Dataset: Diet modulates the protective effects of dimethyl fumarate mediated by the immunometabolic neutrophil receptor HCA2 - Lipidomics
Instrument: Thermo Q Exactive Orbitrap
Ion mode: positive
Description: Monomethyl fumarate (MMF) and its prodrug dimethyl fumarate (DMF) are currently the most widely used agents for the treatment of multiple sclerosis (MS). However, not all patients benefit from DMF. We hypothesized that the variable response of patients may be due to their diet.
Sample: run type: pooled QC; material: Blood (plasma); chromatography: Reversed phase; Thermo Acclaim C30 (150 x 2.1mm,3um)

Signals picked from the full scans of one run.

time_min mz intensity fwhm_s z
1.20 760.454 2.9e7 15 1
1.20 738.942 2.5e7 5 1
1.20 694.416 2.4e7 15 2
1.20 672.403 2.2e7 15 2
1.20 557.005 2.0e7 5 3
1.20 716.930 1.9e7 15 2
1.20 542.330 1.9e7 5 3
1.20 650.390 1.8e7 7 2
1.20 586.355 1.7e7 5 -
1.20 628.377 1.5e7 7 2
1.20 571.680 1.5e7 5 3
1.20 527.655 1.4e7 7 3
1.20 601.030 1.2e7 10 3
1.20 615.706 1.1e7 5 1
1.20 826.993 1.0e7 8 1
1.20 849.008 8.2e6 18 -
1.20 752.440 7.5e6 7 -
1.20 773.952 7.4e6 11 1
1.20 512.980 7.1e6 12 3
1.20 729.927 6.3e6 14 2
1.23 782.467 2.4e7 10 2
1.23 804.480 1.7e7 18 2
1.23 740.921 1.0e7 11 2
1.23 606.364 9.3e6 7 2
1.23 718.908 9.2e6 11 2
1.23 770.920 8.9e6 14 2
1.23 674.881 7.6e6 11 2
1.23 652.869 7.4e6 11 2
1.23 630.855 5.4e6 11 2
1.23 558.659 5.2e6 6 -
1.27 795.410 3.4e7 11 2
1.27 751.385 3.1e7 11 2
1.27 817.423 2.6e7 11 2
1.27 721.385 2.5e7 11 2
1.27 699.372 2.4e7 11 2
1.27 839.436 2.4e7 11 2
1.27 787.423 2.0e7 11 2
1.27 861.449 1.9e7 11 2
1.27 883.462 1.6e7 8 2
1.27 737.359 1.5e7 8 -
1.27 825.410 1.4e7 11 2
1.27 853.462 1.2e7 11 2
1.27 633.333 1.2e7 11 2
1.27 784.946 1.2e7 11 2
1.27 762.933 1.1e7 11 2
1.27 641.320 1.0e7 11 2
1.27 693.333 9.2e6 9 -
1.27 696.894 8.5e6 11 2
1.27 869.437 8.0e6 7 2
1.27 726.894 7.6e6 14 2
1.27 806.959 7.5e6 11 2
1.27 828.972 6.9e6 11 2
1.27 704.881 6.7e6 11 2
1.27 611.321 6.2e6 11 2
1.27 792.932 5.7e6 14 2
1.27 682.869 5.4e6 14 2
1.27 913.462 5.3e6 8 2
1.27 671.321 5.2e6 9 -
1.30 773.397 3.1e7 11 2
1.30 729.372 2.9e7 11 2
1.30 765.410 2.5e7 11 2
1.30 707.359 2.3e7 11 2
1.30 743.398 2.3e7 11 2
1.30 677.359 1.9e7 11 2
1.30 685.346 1.9e7 11 2
1.30 663.333 1.6e7 11 2
1.30 809.436 1.6e7 11 2
1.30 831.449 1.5e7 11 2
1.30 781.385 1.5e7 9 2
1.30 803.397 1.5e7 9 2
1.30 655.346 1.4e7 11 2
1.30 905.475 1.1e7 11 2
1.30 847.424 1.0e7 9 2
1.30 759.372 1.0e7 9 2
1.30 875.475 9.3e6 11 2
1.30 927.488 9.1e6 11 2
1.30 715.346 8.9e6 9 2
1.30 897.489 8.1e6 11 2
1.30 1287.703 7.7e6 9 1
1.30 1199.651 7.7e6 9 1
1.30 1243.677 7.4e6 9 1
1.30 748.907 6.8e6 14 2
1.30 619.307 6.7e6 11 -
1.30 737.861 6.1e6 9 -
1.30 814.945 5.7e6 14 2
1.30 1259.651 5.7e6 9 -
1.30 1347.702 5.6e6 7 1
1.30 1155.625 5.4e6 14 1
1.30 1171.598 5.2e6 9 1
1.30 1331.730 5.1e6 12 1
1.38 337.059 1.2e7 8 1
1.38 353.023 5.7e6 8 -
1.43 293.095 1.2e7 11 1
1.43 331.042 1.0e7 13 1
1.47 315.077 3.0e7 21 1
1.68 279.114 5.0e7 10 1
1.79 440.274 1.0e7 12 1
2.31 468.306 2.8e7 11 1
2.31 518.321 1.1e7 14 1
2.42 590.318 8.9e6 12 1
2.46 568.336 7.9e7 12 1
2.46 494.321 5.2e7 15 1
2.51 1109.647 8.5e6 13 1
2.54 544.336 2.9e8 15 1
2.54 566.318 2.3e7 16 1
2.54 1087.664 1.8e7 14 1
2.54 526.326 5.9e6 11 1
2.59 1085.648 2.3e7 15 1
2.63 1063.665 5.4e7 13 1
2.63 558.292 5.3e6 21 1
2.66 520.336 6.9e8 14 1
2.66 1039.666 9.9e7 11 1
2.66 1061.647 4.5e7 14 1
2.66 502.326 1.8e7 14 1
2.70 542.318 4.5e7 20 1
2.70 483.245 1.3e7 16 1
2.70 482.321 8.6e6 13 1
2.72 455.269 2.1e7 10 1
2.93 546.352 4.6e7 15 1
2.93 570.351 2.7e7 13 1
2.93 568.333 9.1e6 13 1
3.11 496.337 9.9e8 14 1
3.11 991.667 1.9e8 11 1
3.11 1013.648 8.1e7 11 1
3.11 518.318 4.2e7 22 1
3.11 478.326 3.1e7 14 1
3.11 1508.978 1.3e7 11 1
3.11 459.245 1.3e7 17 1
3.17 1017.682 4.0e7 17 1
3.21 1024.726 3.4e7 12 1
3.21 1039.664 2.2e7 20 1
3.21 1046.708 1.9e7 12 1
3.26 529.396 3.0e8 14 1
3.26 1050.741 4.0e7 11 1
3.26 528.390 1.8e7 14 -
3.26 1057.785 1.2e7 11 1
3.26 511.386 7.0e6 14 1
3.26 1079.767 7.0e6 11 1
3.30 522.352 4.3e8 14 1
3.30 544.334 3.3e7 16 1
3.30 1043.697 3.0e7 14 1
3.30 1072.723 2.4e7 14 1
3.30 551.378 2.1e7 16 1
3.30 1065.679 1.9e7 11 1
3.30 504.342 1.2e7 14 1
3.30 485.261 8.1e6 16 1
3.49 548.368 1.1e7 16 1
3.52 870.566 7.2e6 17 2
3.52 892.579 6.1e6 15 2
3.57 848.553 7.1e6 17 2
3.62 482.358 7.1e6 14 1
3.62 826.540 5.6e6 17 2
3.65 510.353 1.5e7 12 1
3.69 616.174 1.5e7 15 1
3.78 554.174 1.5e7 8 1
3.78 371.100 1.3e7 8 1
3.78 355.068 6.2e6 8 1
3.78 559.129 5.2e6 6 1
4.03 524.369 9.6e8 10 1
4.03 1047.731 1.2e8 10 1
4.03 1069.713 1.1e8 10 1
4.03 546.351 1.1e8 13 1
4.03 487.277 2.6e7 13 1
4.03 506.358 2.4e7 11 1
4.03 1137.699 1.0e7 11 1
4.03 1593.074 8.6e6 7 1
4.03 1070.214 8.0e6 10 1
4.07 550.384 1.8e7 10 1
4.27 628.195 7.1e6 9 1
4.38 538.387 7.4e6 10 1
4.83 552.403 5.8e6 11 1
6.94 675.543 1.2e7 12 1
6.94 778.537 5.7e6 12 1
7.07 678.505 1.7e7 14 1
7.07 854.568 1.1e7 13 1
7.14 804.552 1.3e7 17 1
7.16 701.558 2.5e7 11 1
7.16 704.521 1.2e7 13 1
7.16 723.540 7.6e6 11 1
7.27 754.537 1.8e7 13 1
7.44 830.568 4.5e7 14 1
7.44 780.552 4.1e7 18 1
7.44 852.549 7.2e6 14 1
7.44 802.534 6.0e6 18 -
7.50 730.537 5.6e7 13 1
7.50 752.519 9.1e6 13 1
7.61 804.552 8.2e6 15 1
7.63 689.558 1.1e7 13 1
7.70 756.552 9.9e7 20 1
7.70 778.534 1.7e7 19 1
7.74 806.568 1.9e8 14 1
7.74 828.549 3.4e7 14 1
7.74 896.536 7.2e6 13 1
7.87 599.502 1.6e7 10 1
7.87 876.557 7.2e6 13 1
7.87 881.513 5.4e6 10 1
8.00 782.568 2.9e8 13 1
8.00 804.549 5.1e7 13 1
8.00 872.536 9.5e6 13 1
8.00 625.517 6.9e6 13 1
8.04 856.583 1.1e7 15 1
8.04 768.553 7.9e6 15 1
8.20 623.503 5.4e6 13 1
8.29 756.552 6.6e7 17 1
8.29 1194.816 4.1e7 11 1
8.29 744.553 2.1e7 16 1
8.29 1199.771 1.5e7 9 1
8.29 778.534 9.8e6 14 1
8.29 1215.745 8.3e6 9 1
8.42 896.536 1.3e7 18 1
8.42 770.568 1.3e7 18 1
8.46 806.568 1.3e9 16 1
8.46 703.573 2.9e8 13 1
8.46 828.548 1.1e8 18 1
8.46 1612.127 4.8e7 10 1
8.46 725.555 4.2e7 16 1
8.46 1634.109 3.4e7 13 1
8.46 1531.115 1.9e7 13 1
8.46 1509.132 1.7e7 10 1
8.54 1660.123 6.6e6 13 1
8.59 832.582 2.1e8 15 1
8.59 706.537 5.3e7 19 1
8.59 854.564 2.3e7 15 1
8.59 599.502 6.6e6 14 1
8.59 728.518 6.1e6 19 1
8.59 1544.204 5.5e6 11 1
8.63 738.645 3.1e8 14 1
8.63 737.639 1.3e7 14 -
8.63 1566.187 8.1e6 11 1
8.68 760.627 6.1e7 14 1
8.72 754.534 3.7e7 12 1
8.72 792.588 9.4e6 14 1
8.72 625.518 6.2e6 14 1
8.78 732.552 2.8e8 18 1
8.78 872.535 1.0e7 17 1
8.78 1536.093 1.0e7 9 1
8.78 729.589 9.2e6 16 1
8.83 804.548 1.1e8 20 1
8.83 1586.108 3.9e7 17 1
8.83 1514.112 2.5e7 13 1
8.83 1586.610 1.1e7 13 1
8.83 1195.328 6.9e6 22 2
8.83 858.597 5.7e6 20 1
8.87 782.568 2.7e9 17 1
8.87 1564.127 2.1e8 13 1
8.87 570.545 5.8e7 17 1
8.87 1524.118 2.1e7 13 1
8.87 786.577 1.1e7 13 -
8.87 1546.098 8.8e6 13 1
8.87 1977.389 7.0e6 13 2
8.87 2369.669 6.6e6 13 1
8.94 1590.141 6.8e7 14 1
8.94 1613.126 1.7e7 14 -
9.00 808.582 8.5e8 14 1
9.00 830.563 5.6e7 14 1
9.00 1616.158 1.7e7 14 1
9.00 1589.124 1.2e7 23 -
9.00 601.517 6.8e6 14 1
9.06 1567.145 8.3e7 17 1
9.06 1562.108 1.2e7 17 1
9.06 805.617 8.7e6 13 -
9.06 1954.892 5.9e6 9 1
9.06 2346.681 5.1e6 17 1
9.10 758.568 5.4e9 17 1
9.10 1516.128 7.7e8 13 1
9.10 1540.122 1.3e8 13 1
9.10 1538.108 9.7e7 17 1
9.10 1538.610 5.9e7 13 2
9.10 1917.389 4.2e7 10 2
9.10 2297.674 4.0e7 10 1
9.10 1159.329 3.4e7 13 2
9.10 2295.668 2.5e7 10 1
9.10 2296.171 2.3e7 10 2
9.10 1929.891 1.6e7 10 2
9.10 2309.175 1.4e7 13 2
9.10 1563.619 1.3e7 13 1
9.10 2308.674 1.2e7 17 1
9.10 2322.182 1.1e7 13 1
9.10 1148.336 6.6e6 13 -
9.10 2320.674 6.5e6 21 1
9.10 1550.115 6.4e6 20 2
9.10 1171.331 6.3e6 24 2
9.10 705.587 6.3e6 13 -
9.10 1573.107 6.0e6 17 1
9.10 1952.387 5.7e6 21 1
9.10 1573.603 5.2e6 13 -
9.16 780.548 2.9e8 17 1
9.16 1540.619 1.4e7 13 1
9.16 1527.120 9.2e6 20 2
9.16 796.521 8.7e6 17 1
9.22 1542.141 1.6e8 17 1
9.22 790.571 6.7e6 14 -
9.28 784.583 1.1e9 20 1
9.28 1569.163 3.2e7 17 1
9.28 1185.342 7.6e6 27 2
9.28 740.522 7.4e6 14 1
9.34 806.565 8.4e7 23 1
9.38 820.583 1.3e7 16 1
9.38 848.537 1.1e7 20 1
9.38 874.554 9.8e6 16 1
9.49 1534.160 9.2e6 12 1
9.54 753.613 2.0e9 17 1
9.54 775.594 9.6e7 27 1
9.54 1528.199 3.4e7 13 1
9.54 1511.172 1.8e7 13 1
9.54 1583.169 1.2e7 17 1
9.54 1559.170 1.1e7 23 1
9.54 1151.899 6.4e6 13 2
9.59 808.583 6.0e8 14 1
9.59 1506.217 1.4e8 17 1
9.59 752.607 1.3e8 17 -
9.59 627.534 1.2e8 17 1
9.59 1561.187 7.1e7 14 1
9.59 1537.188 6.3e7 14 1
9.59 1640.166 2.5e7 14 1
9.59 792.589 2.1e7 17 1
9.59 887.562 1.9e7 14 1
9.59 1592.158 1.7e7 14 1
9.59 1505.211 1.6e7 17 -
9.59 753.556 9.6e6 17 1
9.59 1616.157 8.6e6 17 1
9.59 1662.150 6.5e6 14 1
9.59 1695.135 6.4e6 17 1
9.59 1671.140 5.8e6 17 1
9.66 904.589 5.0e7 17 1
9.66 746.570 2.6e7 21 1
9.66 830.565 2.1e7 26 1
9.66 818.604 1.2e7 21 1
9.66 909.545 1.1e7 17 1
9.73 834.599 1.1e8 17 1
9.73 766.574 3.4e7 17 1
9.77 832.581 1.6e7 23 1
9.77 856.582 9.9e6 20 1
9.88 796.584 5.3e7 17 1
9.88 807.636 1.6e7 15 1
9.88 603.535 1.3e7 13 1
9.88 818.566 8.6e6 15 1
9.98 663.454 5.5e8 13 1
9.98 1342.927 2.1e8 13 1
9.98 607.391 9.7e7 13 1
9.98 680.479 8.2e7 13 1
9.98 551.328 3.1e7 13 1
9.98 1325.900 1.7e7 10 1
9.98 495.265 1.6e7 13 1
9.98 723.509 1.2e7 13 1
9.98 1370.956 9.6e6 10 1
9.98 711.566 7.5e6 13 1
10.02 1347.881 1.2e8 13 1
10.02 685.435 7.7e7 16 1
10.02 708.511 1.3e7 16 1
10.02 721.506 8.5e6 16 -
10.02 1363.855 8.2e6 10 1
10.02 722.502 7.2e6 16 -
10.02 1384.949 6.3e6 13 1
10.06 701.409 5.8e6 16 1
10.10 742.575 1.0e7 17 1
10.15 772.586 9.3e7 16 1
10.15 768.591 8.5e7 18 1
10.15 790.572 1.3e7 18 1
10.15 794.568 1.3e7 19 1
10.15 798.599 9.2e6 24 1
10.21 794.605 6.4e7 19 1
10.21 816.587 1.1e7 19 1
10.26 784.586 2.3e8 16 1
10.26 874.554 6.2e6 19 1
10.32 806.567 3.8e7 16 1
10.32 832.583 1.7e7 23 1
10.32 1618.172 6.2e6 23 1
10.38 834.601 4.9e8 17 1
10.38 856.581 8.1e7 17 1
10.38 924.570 1.2e7 17 1
10.38 860.616 8.2e6 20 1
10.38 1668.193 7.3e6 14 -
10.42 731.607 2.8e7 13 1
10.42 756.552 2.3e7 16 1
10.49 734.570 2.1e8 13 1
10.49 744.590 2.4e7 16 1
10.49 627.535 1.7e7 13 1
10.49 1616.160 7.2e6 16 1
10.49 843.584 7.1e6 16 1
10.49 771.608 5.6e6 16 -
10.54 850.553 1.4e7 24 1
10.54 1595.178 1.2e7 27 -
10.54 1494.146 1.2e7 16 1
10.54 1516.127 6.5e6 14 1
10.60 760.528 7.7e6 20 1
10.60 1610.130 6.7e6 20 1
10.60 760.493 5.2e6 20 -
10.60 822.598 5.2e6 17 1
10.65 760.585 2.3e9 20 1
10.65 1520.162 1.6e8 17 1
10.65 782.565 1.4e8 24 1
10.65 1542.143 7.0e7 17 1
10.65 1542.645 1.6e7 17 -
10.65 1162.355 1.5e7 17 2
10.65 2302.722 1.2e7 14 -
10.65 1531.652 6.1e6 14 -
10.65 1577.140 6.0e6 14 -
10.69 1546.175 2.9e7 17 1
10.69 1568.158 1.7e7 17 1
